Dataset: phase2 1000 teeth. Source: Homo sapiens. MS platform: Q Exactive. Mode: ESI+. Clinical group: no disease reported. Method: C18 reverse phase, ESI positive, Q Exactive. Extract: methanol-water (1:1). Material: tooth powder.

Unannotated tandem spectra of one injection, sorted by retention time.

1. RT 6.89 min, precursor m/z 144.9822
m/z 144.9822 intensiteit 8
m/z 121.9662 intensiteit 100
m/z 103.9556 intensiteit 14
m/z 100.1121 intensiteit 11

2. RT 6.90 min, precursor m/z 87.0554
m/z 87.1001 intensiteit 3
m/z 87.0918 intensiteit 10
m/z 87.0631 intensiteit 14
m/z 87.0554 intensiteit 100

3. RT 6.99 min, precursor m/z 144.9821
m/z 144.9822 intensiteit 8
m/z 121.9662 intensiteit 100
m/z 103.9556 intensiteit 15
m/z 100.1121 intensiteit 12

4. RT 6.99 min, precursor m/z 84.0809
m/z 84.0810 intensiteit 100
m/z 84.0635 intensiteit 19
m/z 84.0557 intensiteit 42
m/z 84.0445 intensiteit 51

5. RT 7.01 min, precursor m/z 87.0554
m/z 87.0554 intensiteit 100
m/z 83.7759 intensiteit 1

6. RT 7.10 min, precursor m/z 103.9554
m/z 87.0441 intensiteit 18
m/z 86.0646 intensiteit 13
m/z 86.0605 intensiteit 100

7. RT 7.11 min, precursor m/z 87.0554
m/z 87.0998 intensiteit 2
m/z 87.0916 intensiteit 16
m/z 87.0631 intensiteit 15
m/z 87.0554 intensiteit 100

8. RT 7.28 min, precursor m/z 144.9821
m/z 144.9822 intensiteit 8
m/z 121.9662 intensiteit 100
m/z 103.9556 intensiteit 16
m/z 100.1121 intensiteit 10

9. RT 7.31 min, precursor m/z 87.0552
m/z 87.0554 intensiteit 100
m/z 85.3249 intensiteit 4

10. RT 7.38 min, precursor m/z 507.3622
m/z 507.3618 intensiteit 42
m/z 490.3162 intensiteit 8
m/z 434.2544 intensiteit 12
m/z 394.2779 intensiteit 54
m/z 378.1913 intensiteit 19
m/z 377.1881 intensiteit 8
m/z 362.2516 intensiteit 55
m/z 322.1288 intensiteit 8
m/z 308.3309 intensiteit 65
m/z 86.0966 intensiteit 100

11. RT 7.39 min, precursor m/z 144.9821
m/z 144.9821 intensiteit 8
m/z 121.9661 intensiteit 100
m/z 103.9556 intensiteit 14
m/z 100.1121 intensiteit 13

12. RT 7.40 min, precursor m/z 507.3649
m/z 507.3625 intensiteit 38
m/z 434.2545 intensiteit 4
m/z 394.2778 intensiteit 68
m/z 378.1911 intensiteit 11
m/z 362.2513 intensiteit 53
m/z 308.3307 intensiteit 66
m/z 86.0965 intensiteit 100
